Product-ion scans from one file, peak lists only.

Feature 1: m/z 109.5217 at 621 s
> 50 %: 87.0041.

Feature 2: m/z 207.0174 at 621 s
> 50 %: 115.9641. 15–50 %: 133.9746, 184.0015. 4–15 %: 156.9906, 165.9910. ≤ 4 %: 116.9718, 142.9750, 207.0175.

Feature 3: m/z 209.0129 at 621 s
> 50 %: 117.9596. 15–50 %: 135.9702, 185.9971. 4–15 %: 158.9861, 167.9865.

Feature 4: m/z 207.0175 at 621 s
> 50 %: 110.0201, 111.0202. 15–50 %: 112.0179, 139.9879, 154.9903, 182.9852. 4–15 %: 109.0225, 113.0166, 113.9636, 138.9954, 141.9834, 156.9907, 181.0145, 184.9855, 186.9810, 205.0172, 207.0175. ≤ 4 %: 114.0165, 115.9640, 140.9957, 141.9586, 143.9809, 144.9821, 146.9803, 152.9949, 158.9861, 163.9905, 183.0099.

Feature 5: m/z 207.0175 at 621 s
> 50 %: 115.9642. 15–50 %: 133.9747, 184.0016. 4–15 %: 156.9908, 165.9911. ≤ 4 %: 116.9719, 142.9752, 207.0176.

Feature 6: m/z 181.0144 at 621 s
> 50 %: 70.9419, 111.9684, 116.9719, 139.9880. 15–50 %: 88.9524, 129.9790, 139.9634, 148.9618, 157.9739. 4–15 %: 86.9367, 98.9612, 104.9473, 128.9711, 146.9817, 152.9949, 171.9777.

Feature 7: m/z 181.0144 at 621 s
> 50 %: 116.9720, 139.9880. 15–50 %: 70.9419, 111.9684, 148.9619, 157.9739. 4–15 %: 88.9524, 98.9613, 129.9791, 139.9634, 171.9778.

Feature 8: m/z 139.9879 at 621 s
> 50 %: 116.9720. 15–50 %: 57.9350. 4–15 %: 98.9613, 139.9879. ≤ 4 %: 70.9418, 74.0965, 111.9684.

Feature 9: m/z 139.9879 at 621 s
> 50 %: 116.9720. 15–50 %: 57.9350. 4–15 %: 54.9471, 70.9419, 74.0965, 98.9613, 111.9684, 139.9880. ≤ 4 %: 88.9524, 129.9790.

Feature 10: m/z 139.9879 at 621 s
> 50 %: 116.9720. 15–50 %: 57.9351. 4–15 %: 139.9881.

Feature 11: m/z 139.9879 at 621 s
> 50 %: 116.9720. 15–50 %: 57.9351.

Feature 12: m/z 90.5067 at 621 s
> 50 %: 88.0043.

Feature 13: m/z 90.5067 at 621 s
> 50 %: 56.9651.

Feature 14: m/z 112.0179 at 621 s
> 50 %: 89.0020, 98.0073. 15–50 %: 100.5100. 4–15 %: 70.9418.

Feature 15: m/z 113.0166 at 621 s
> 50 %: 90.0007, 99.0060. 15–50 %: 58.0653, 71.9403, 89.0020.

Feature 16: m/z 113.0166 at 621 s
> 50 %: 71.9403, 71.9519, 90.0008, 99.0061.

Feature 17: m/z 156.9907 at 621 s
> 50 %: 115.9642. 15–50 %: 74.9377, 133.9751. 4–15 %: 74.9311, 92.9481, 156.9908.

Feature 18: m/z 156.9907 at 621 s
> 50 %: 115.9642. 15–50 %: 74.9376, 133.9749. 4–15 %: 92.9482, 156.9908.

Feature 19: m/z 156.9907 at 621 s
> 50 %: 115.9643. 15–50 %: 74.9309, 74.9374, 133.9755. 4–15 %: 92.9481.

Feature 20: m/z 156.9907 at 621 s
> 50 %: 115.9644. 15–50 %: 74.9308, 74.9374, 133.9755.

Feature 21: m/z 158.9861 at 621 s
> 50 %: 117.9597. 15–50 %: 55.9347, 76.9279, 76.9330, 128.9509, 135.9457, 135.9705, 146.9615. 4–15 %: 94.9437, 153.9561.

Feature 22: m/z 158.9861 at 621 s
> 50 %: 117.9595. 15–50 %: 76.9330, 135.9702. 4–15 %: 94.9435, 158.9862.

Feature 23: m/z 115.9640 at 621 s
> 50 %: 74.9376. 15–50 %: 60.0446, 92.9482, 115.9641.

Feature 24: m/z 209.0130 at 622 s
> 50 %: 117.9597. 15–50 %: 135.9704, 185.9972. 4–15 %: 158.9862, 167.9866.

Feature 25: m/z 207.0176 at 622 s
> 50 %: 115.9642. 15–50 %: 133.9748, 184.0018. 4–15 %: 156.9909, 165.9912. ≤ 4 %: 116.9721, 142.9754, 207.0177.

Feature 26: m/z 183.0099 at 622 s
> 50 %: 72.9372, 113.9638, 141.9588. 15–50 %: 90.9478, 131.9744, 159.9693. 4–15 %: 56.9425, 88.9321, 89.9400, 99.9481, 106.9426, 107.9505, 118.9675, 130.9666, 148.9772, 154.9904. ≤ 4 %: 74.9528, 97.9688, 108.9585, 112.9560, 117.9586, 118.9426, 124.9534, 125.9612, 129.9591, 141.9834, 150.9567, 155.9750.

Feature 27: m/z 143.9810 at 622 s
> 50 %: 116.9721. 15–50 %: 114.9564, 115.9642, 120.9651, 132.9670. 4–15 %: 57.9351, 58.9429, 61.9281, 75.9454, 98.9614, 102.9562, 117.9799, 139.9881.

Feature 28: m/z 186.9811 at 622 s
> 50 %: 116.9519, 117.9597, 118.9676, 134.9625. 15–50 %: 76.9331, 119.9754, 135.9704, 141.9836, 163.9652. 4–15 %: 88.0217, 94.9437, 145.9547, 150.9574, 152.9731, 157.9785, 181.9758.

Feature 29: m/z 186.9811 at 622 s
> 50 %: 116.9518, 117.9596, 118.9675, 134.9624. 15–50 %: 76.9330, 119.9753, 135.9703, 141.9836, 163.9651. 4–15 %: 88.0216, 94.9436, 145.9544, 150.9574, 152.9731.

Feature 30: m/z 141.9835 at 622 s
> 50 %: 72.9372, 113.9638. 15–50 %: 56.9425, 90.9477, 118.9675, 131.9743.

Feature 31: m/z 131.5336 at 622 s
> 50 %: 90.9033, 122.0193. 15–50 %: 99.0033.

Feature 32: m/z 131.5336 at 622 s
> 50 %: 90.9034.

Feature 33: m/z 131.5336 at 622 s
> 50 %: 90.9034.

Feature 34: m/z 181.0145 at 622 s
> 50 %: 70.9419, 111.9685, 116.9721, 157.9741. 15–50 %: 88.9525, 129.9792, 139.9635, 139.9881, 148.9620. 4–15 %: 128.9713, 146.9819, 152.9952, 171.9779.

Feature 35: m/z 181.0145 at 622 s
> 50 %: 116.9720, 139.9881. 15–50 %: 70.9419, 111.9684, 139.9635, 148.9619, 157.9740. 4–15 %: 88.9524, 98.9613, 129.9791, 171.9778.

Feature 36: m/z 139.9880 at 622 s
> 50 %: 116.9720. 15–50 %: 57.9351. 4–15 %: 70.9419, 98.9613, 111.9684, 139.9880. ≤ 4 %: 54.9472, 74.0965, 88.9524, 126.9678, 129.9793.

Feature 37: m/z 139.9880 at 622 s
> 50 %: 116.9720. 15–50 %: 57.9351. 4–15 %: 74.0965, 98.9614, 139.9880. ≤ 4 %: 70.9419, 111.9685.

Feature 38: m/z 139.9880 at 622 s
> 50 %: 116.9720. 15–50 %: 57.9351. 4–15 %: 139.9880.

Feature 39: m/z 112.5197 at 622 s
> 50 %: 89.0021, 98.0074. 15–50 %: 90.0008, 99.0061. 4–15 %: 71.9404.

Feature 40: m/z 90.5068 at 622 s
> 50 %: 88.0044.

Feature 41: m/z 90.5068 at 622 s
> 50 %: 56.9650.

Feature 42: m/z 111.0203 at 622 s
> 50 %: 88.0043, 97.0097. ≤ 4 %: 57.9351, 78.9989, 89.0065, 106.0149.

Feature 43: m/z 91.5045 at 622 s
> 50 %: 89.5067. 15–50 %: 91.5045. 4–15 %: 88.5091.

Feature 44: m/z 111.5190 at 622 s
> 50 %: 88.0044, 89.0021, 97.0097. 15–50 %: 98.0074. 4–15 %: 70.9420. ≤ 4 %: 57.9350, 78.9989, 79.9967, 106.0148, 107.0124.

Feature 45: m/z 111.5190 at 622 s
> 50 %: 88.0044, 89.0020, 97.0097. 15–50 %: 98.0074. 4–15 %: 70.9419. ≤ 4 %: 78.9990.

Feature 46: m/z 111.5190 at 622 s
> 50 %: 88.0043, 89.0020, 97.0096. 15–50 %: 98.0073. 4–15 %: 70.9421.

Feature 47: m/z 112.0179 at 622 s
> 50 %: 89.0021, 98.0074. 4–15 %: 70.9420, 88.0044. ≤ 4 %: 97.0096, 107.0126.

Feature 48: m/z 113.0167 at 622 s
> 50 %: 90.0009, 99.0061. 15–50 %: 71.9404, 89.0021.

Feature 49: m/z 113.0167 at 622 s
> 50 %: 71.9403, 71.9520, 90.0008, 99.0061.

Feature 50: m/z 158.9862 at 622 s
> 50 %: 110.0202, 111.0203. 15–50 %: 112.0179, 139.9881, 154.9903. 4–15 %: 109.0226, 113.0167, 113.9637, 138.9955, 141.9835, 144.9822, 156.9908. ≤ 4 %: 114.0166, 115.9641, 140.9914, 140.9958, 141.9587, 143.9810, 146.9805, 152.9951, 153.9935, 158.9862.

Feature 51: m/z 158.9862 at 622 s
> 50 %: 117.9596. 15–50 %: 76.9331, 135.9703. 4–15 %: 94.9436, 158.9863.
